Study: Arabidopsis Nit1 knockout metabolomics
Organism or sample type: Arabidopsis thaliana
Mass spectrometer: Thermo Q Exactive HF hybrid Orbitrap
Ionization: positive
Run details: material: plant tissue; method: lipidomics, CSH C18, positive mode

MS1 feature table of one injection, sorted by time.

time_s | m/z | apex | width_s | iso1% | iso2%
261 | 143.8766 | 5.1e5 | 3 | - | -
261 | 201.6390 | 4.7e5 | 2 | - | -
261 | 213.1422 | 3.5e5 | 2 | - | -
261 | 144.1244 | 3.4e5 | 2 | - | -
262 | 597.4876 | 2.8e6 | 3 | 45 | -
262 | 184.8742 | 2.7e6 | 3 | - | -
262 | 184.8795 | 1.8e6 | 3 | - | -
262 | 131.1625 | 1.1e6 | 6 | - | -
262 | 185.1251 | 6.5e5 | 3 | - | -
262 | 786.5067 | 6.5e5 | 4 | - | -
262 | 643.5206 | 5.8e5 | 2 | - | -
262 | 825.6135 | 5.5e5 | 2 | - | -
262 | 926.5349 | 4.7e5 | 6 | - | -
262 | 185.1299 | 4.2e5 | 2 | - | -
263 | 214.1005 | 1.1e6 | 6 | - | -
263 | 217.0888 | 9.2e5 | 13 | - | -
263 | 214.1470 | 3.4e5 | 5 | - | -
263 | 716.5685 | 3.1e6 | 2 | 51 | 12
263 | 641.5147 | 2.7e6 | 3 | 66 | -
263 | 549.4884 | 1.1e6 | 2 | 39 | -
263 | 774.5647 | 7.5e5 | 3 | - | -
263 | 159.0112 | 6.7e5 | 11 | - | -
263 | 538.2189 | 4.4e5 | 2 | - | -
263 | 462.1470 | 4.1e5 | 3 | - | -
263 | 820.5556 | 3.7e5 | 2 | - | -
263 | 341.3056 | 5.2e5 | 3 | - | -
264 | 214.1056 | 5.4e5 | 7 | - | -
264 | 760.4878 | 3.1e6 | 3 | 53 | -
264 | 930.6161 | 1.5e6 | 3 | 51 | 16
264 | 411.7862 | 1.4e6 | 5 | 46 | -
264 | 438.5039 | 1.1e6 | 2 | 36 | -
264 | 990.6109 | 5.2e5 | 3 | - | -
264 | 182.6316 | 4.1e5 | 3 | - | -
264 | 759.5034 | 3.2e5 | 2 | - | -
265 | 935.5716 | 2.5e6 | 2 | 55 | 16
265 | 949.5871 | 9.4e5 | 3 | 65 | -
265 | 702.5054 | 5.0e5 | 4 | 60 | -
265 | 129.1024 | 3.4e5 | 8 | - | -
265 | 906.6200 | 3.3e5 | 2 | - | -
265 | 878.5762 | 1.4e6 | 4 | 53 | 15
265 | 785.5187 | 1.4e6 | 4 | 59 | -
265 | 911.5721 | 8.2e5 | 3 | 58 | -
265 | 861.5488 | 5.5e5 | 4 | - | -
265 | 813.4924 | 3.5e5 | 4 | - | -
266 | 601.5199 | 1.4e6 | 4 | 45 | 10
266 | 905.5798 | 1.3e6 | 3 | 46 | -
266 | 776.5470 | 3.9e5 | 3 | 44 | -
266 | 959.5713 | 3.5e5 | 5 | 42 | -
266 | 324.2173 | 3.9e6 | 5 | 19 | 4
266 | 782.4983 | 1.2e6 | 3 | 52 | -
266 | 769.4884 | 1.1e6 | 4 | 47 | -
266 | 300.1449 | 9.2e5 | 12 | - | -
266 | 436.3426 | 9.1e5 | 6 | 30 | -
266 | 156.1133 | 8.3e5 | 11 | - | -
266 | 883.5311 | 6.4e5 | 4 | 49 | -
266 | 214.0742 | 6.3e5 | 5 | - | -
266 | 242.1209 | 5.2e5 | 10 | - | -
266 | 187.0577 | 4.7e5 | 7 | - | -
266 | 259.1477 | 4.1e5 | 5 | - | -
266 | 214.1089 | 3.5e5 | 6 | - | -
266 | 700.4925 | 3.0e6 | 3 | 39 | -
266 | 404.7785 | 3.0e6 | 3 | 53 | -
266 | 808.5498 | 2.7e6 | 3 | 57 | 15
266 | 301.1412 | 2.2e6 | 5 | 21 | -
266 | 236.1679 | 1.6e6 | 14 | 12 | -
266 | 366.2644 | 8.6e5 | 11 | 23 | -
266 | 413.2668 | 5.2e5 | 5 | 40 | -
266 | 804.4782 | 3.9e5 | 2 | - | -
267 | 722.4742 | 5.2e5 | 2 | 31 | -
267 | 770.5790 | 5.2e5 | 3 | 47 | -
267 | 772.5068 | 4.5e5 | 5 | - | -
267 | 214.1021 | 1.2e6 | 10 | - | -
267 | 236.0742 | 8.5e5 | 14 | - | -
267 | 219.0478 | 7.3e5 | 8 | 10 | -
267 | 159.0305 | 6.6e5 | 13 | - | -
267 | 258.0979 | 4.5e5 | 12 | - | -
267 | 171.1493 | 4.0e5 | 10 | - | -
268 | 214.0777 | 1.2e6 | 13 | - | -
268 | 214.0803 | 1.1e6 | 6 | - | -
268 | 767.5079 | 1.1e6 | 2 | 57 | -
268 | 216.0949 | 7.6e5 | 10 | - | -
268 | 200.0740 | 6.2e5 | 11 | - | -
268 | 233.1124 | 5.6e5 | 6 | - | -
268 | 563.4681 | 4.5e5 | 3 | - | -
268 | 790.5837 | 4.3e5 | 2 | 37 | -
268 | 666.5465 | 4.2e5 | 3 | 54 | -
268 | 867.5286 | 3.5e5 | 2 | 40 | -
268 | 144.1749 | 3.6e5 | 9 | - | -
268 | 214.0337 | 3.3e5 | 5 | - | -
269 | 762.5534 | 3.8e6 | 3 | 48 | -
269 | 531.4085 | 2.9e6 | 2 | 33 | -
269 | 791.4820 | 5.5e5 | 2 | - | -
269 | 561.4887 | 4.9e5 | 3 | - | -
269 | 715.5111 | 4.8e5 | 4 | - | -
269 | 478.3900 | 4.7e5 | 7 | - | -
269 | 903.5647 | 5.9e5 | 4 | 70 | -
269 | 209.0810 | 4.9e5 | 4 | - | -
269 | 630.5103 | 4.9e5 | 6 | 52 | -
269 | 191.0706 | 4.6e5 | 3 | - | -
269 | 919.5588 | 4.1e5 | 2 | - | -
